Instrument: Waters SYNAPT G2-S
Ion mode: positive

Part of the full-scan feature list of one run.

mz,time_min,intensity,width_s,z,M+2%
257.171,10.41,2.4e2,4,-,-
98.961,10.41,5.1e2,4,-,-
133.929,10.41,2.5e2,3,-,-
412.277,10.41,2.3e2,3,-,-
126.971,10.43,3.9e2,1,-,-
141.957,10.43,3.3e2,4,-,-
72.937,10.43,2.2e2,1,-,-
448.300,10.45,2.3e2,2,-,-
172.976,10.45,2.5e2,5,-,-
131.929,10.45,3.2e2,8,-,-
125.986,10.46,2.5e2,2,-,-
430.289,10.46,2.8e2,3,-,-
136.060,10.47,2.2e2,1,-,-
412.279,10.47,3.2e2,1,-,-
104.008,10.47,3.2e2,2,-,-
133.927,10.48,3.0e2,8,-,-
177.163,10.50,2.7e2,4,-,-
142.965,10.50,3.0e2,1,-,-
448.302,10.50,2.6e2,1,-,-
279.093,10.50,3.5e2,2,-,-
170.095,10.52,2.3e2,3,-,-
125.985,10.54,3.5e2,12,-,-
133.928,10.54,2.8e2,4,-,-
116.975,10.55,2.1e2,2,-,-
141.957,10.55,3.2e2,2,-,-
142.965,10.55,2.2e2,3,-,-
115.957,10.56,2.7e2,4,-,-
131.949,10.56,2.5e2,2,-,-
126.971,10.56,3.7e2,2,-,-
104.008,10.58,3.7e2,2,-,-
279.090,10.59,3.1e2,1,-,-
279.088,10.60,2.8e2,4,-,-
480.273,10.64,2.3e2,4,-,-
141.958,10.64,2.2e2,12,-,-
279.092,10.65,3.6e2,1,-,-
173.131,10.66,2.2e2,3,-,-
215.175,10.67,2.5e2,3,-,-
540.258,10.69,3.6e2,3,-,-
1002.580,10.69,3.1e2,2,-,-
787.892,10.69,2.9e2,3,-,-
480.269,10.69,4.2e2,5,-,-
229.156,10.69,3.8e2,5,-,-
1018.554,10.69,3.2e2,2,-,-
520.200,10.69,2.5e2,4,-,-
1027.041,10.70,4.3e2,1,1,-
538.205,10.70,4.2e2,7,-,-
1030.049,10.70,2.9e2,2,-,-
1026.036,10.70,2.8e2,2,-,-
591.245,10.70,2.8e2,7,-,-
187.146,10.70,2.6e2,6,-,-
163.110,10.70,2.5e2,5,-,-
487.258,10.70,4.3e2,3,-,-
1054.500,10.70,2.9e2,7,-,-
268.607,10.70,2.3e2,6,-,-
1038.537,10.70,4.9e2,5,-,-
302.139,10.70,4.6e2,6,-,-
769.419,10.70,4.1e2,2,2,-
314.138,10.70,4.0e2,1,-,-
1019.554,10.70,3.7e2,3,2,-
169.098,10.70,3.2e2,2,-,-
534.238,10.70,3.2e2,2,-,-
1010.576,10.70,3.1e2,4,2,-
239.176,10.70,3.0e2,4,-,-
520.189,10.70,2.7e2,4,-,-
462.261,10.71,4.6e2,9,-,-
545.265,10.71,4.2e2,4,-,-
589.183,10.71,3.6e2,5,-,-
537.204,10.71,3.3e2,5,-,-
1072.529,10.71,3.2e2,8,-,-
1029.547,10.71,2.7e2,5,-,-
780.902,10.71,2.6e2,5,-,-
542.243,10.71,2.5e2,3,-,-
1038.522,10.71,2.4e2,3,-,-
1026.053,10.71,2.4e2,3,-,-
1104.669,10.71,2.1e2,3,-,-
502.167,10.71,2.1e2,3,-,-
505.272,10.72,4.9e2,6,-,-
1043.554,10.72,3.2e2,2,1,-
131.084,10.72,2.5e2,4,-,-
484.277,10.72,2.2e2,1,-,-
1017.609,10.72,4.6e2,2,-,-
1019.053,10.72,3.7e2,2,1,-
1019.570,10.72,2.9e2,4,-,-
257.188,10.72,2.9e2,3,-,-
171.114,10.72,2.6e2,2,-,-
468.285,10.72,2.6e2,3,-,-
1019.092,10.72,2.4e2,3,-,-
592.189,10.72,2.3e2,3,-,-
175.147,10.72,5.0e2,8,-,-
1000.090,10.72,4.8e2,6,-,-
785.404,10.72,4.2e2,3,-,-
288.123,10.72,3.7e2,9,-,-
519.195,10.72,3.7e2,5,-,-
279.093,10.72,3.5e2,2,-,-
1026.037,10.72,3.2e2,3,2,-
1003.592,10.72,3.1e2,4,-,-
133.100,10.72,3.1e2,10,-,-
129.069,10.72,2.7e2,3,-,-
189.161,10.72,2.6e2,3,-,-
784.904,10.72,2.4e2,8,-,-
